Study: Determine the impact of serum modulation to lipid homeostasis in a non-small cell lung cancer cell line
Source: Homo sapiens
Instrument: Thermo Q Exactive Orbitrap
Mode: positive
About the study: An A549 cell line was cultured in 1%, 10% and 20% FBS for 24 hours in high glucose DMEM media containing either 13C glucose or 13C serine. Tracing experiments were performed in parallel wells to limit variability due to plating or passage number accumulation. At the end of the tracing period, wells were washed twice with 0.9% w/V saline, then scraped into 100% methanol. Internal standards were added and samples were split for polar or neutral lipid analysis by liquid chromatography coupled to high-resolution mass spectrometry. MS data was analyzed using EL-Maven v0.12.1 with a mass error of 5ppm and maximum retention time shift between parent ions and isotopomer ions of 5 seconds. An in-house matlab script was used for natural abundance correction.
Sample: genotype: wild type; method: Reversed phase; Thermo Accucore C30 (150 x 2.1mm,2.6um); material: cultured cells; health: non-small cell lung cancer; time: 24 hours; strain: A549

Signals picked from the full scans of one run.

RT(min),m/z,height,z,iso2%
17.02,232.075,1.5e5,-,-
17.02,818.508,1.2e5,-,-
17.03,813.570,1.4e5,-,-
17.03,342.107,1.1e5,-,-
17.04,805.544,8.4e5,-,-
17.04,744.532,1.6e5,-,-
17.04,417.729,1.6e5,-,-
17.05,720.496,1.3e5,-,-
17.06,730.576,3.2e5,-,-
17.06,281.050,1.6e5,-,-
17.07,743.529,4.5e5,-,-
17.07,266.159,1.8e5,-,-
17.07,420.222,1.1e5,-,-
17.08,715.580,1.0e6,1,16
17.08,675.588,4.4e5,1,-
17.08,513.536,1.6e5,1,-
17.08,692.593,1.5e5,-,-
17.08,556.172,1.5e5,-,-
17.09,828.550,9.2e5,1,-
17.09,831.559,6.5e5,1,17
17.09,701.557,1.9e5,-,-
17.10,738.542,5.4e5,1,-
17.10,665.530,4.8e5,-,-
17.10,770.561,3.3e5,-,-
17.10,708.553,3.1e5,1,-
17.10,798.277,2.6e5,1,-
17.10,669.543,2.5e5,1,72
17.10,776.296,2.4e5,1,-
17.10,672.553,1.4e5,-,-
17.10,714.574,1.3e5,-,-
17.11,711.563,1.5e5,1,-
17.11,1004.283,1.3e5,-,-
17.12,519.513,1.3e5,-,-
17.14,885.610,4.4e5,1,69
17.14,666.533,2.1e5,-,-
17.15,818.278,4.2e5,1,46
17.15,673.556,2.2e5,1,-
17.15,884.606,1.7e5,-,-
17.15,463.130,1.7e5,-,-
17.15,675.564,1.5e5,-,-
17.17,607.390,3.8e5,1,-
17.17,521.528,3.0e5,1,-
17.17,652.448,1.2e5,-,-
17.17,708.496,1.2e5,-,-
17.18,624.416,2.6e5,1,-
17.19,538.555,4.6e5,1,-
17.19,747.538,2.9e5,1,104
17.19,751.550,1.9e5,1,-
17.19,744.528,1.8e5,-,-
17.19,763.498,1.8e5,-,-
17.19,285.184,1.1e5,-,-
17.20,1194.816,6.1e5,1,42
17.20,688.527,2.7e5,-,-
17.20,745.530,2.3e5,1,-
17.20,760.488,1.9e5,1,-
17.20,753.559,1.1e5,-,-
17.20,766.564,1.1e5,-,-
17.21,371.101,6.5e5,-,-
17.21,734.568,5.8e5,1,12
17.21,236.112,3.3e5,-,-
17.22,693.552,5.7e5,1,-
17.22,608.597,2.2e5,1,-
17.22,737.579,1.7e5,-,-
17.22,733.587,1.5e5,-,-
17.22,521.503,1.3e5,-,-
17.22,591.571,1.1e5,-,-
17.23,740.519,4.0e5,-,-
17.24,882.600,4.0e5,1,-
17.24,568.565,3.1e5,1,-
17.24,573.521,1.7e5,1,-
17.24,551.539,1.4e5,-,-
17.24,638.607,1.3e5,-,-
17.25,466.534,6.1e5,1,-
17.25,796.575,4.9e5,-,-
17.25,786.503,4.5e5,1,17
17.25,808.485,1.6e5,-,-
17.25,816.551,1.6e5,1,-
17.26,389.111,2.2e5,-,-
17.26,819.560,1.7e5,-,-
17.26,626.512,1.7e5,-,-
17.26,778.572,1.3e5,-,-
17.27,789.513,3.9e5,1,22
17.27,623.503,1.5e5,1,-
17.27,708.511,1.2e5,-,-
17.28,766.587,7.5e5,-,-
17.28,792.573,1.4e5,-,-
17.29,267.171,1.7e5,-,-
17.29,705.514,1.3e5,-,-
17.30,691.573,4.8e5,1,-
17.30,718.478,1.2e5,-,-
17.30,773.608,1.1e5,-,-
17.30,712.526,1.1e5,-,-
17.31,746.559,1.0e6,-,-
17.31,696.495,8.6e5,1,12
17.31,750.573,4.6e5,-,-
17.31,714.542,3.9e5,1,-
17.31,699.505,1.8e5,-,-
17.31,702.506,1.3e5,-,-
17.31,594.160,1.2e5,-,-
17.32,738.563,1.1e6,-,-
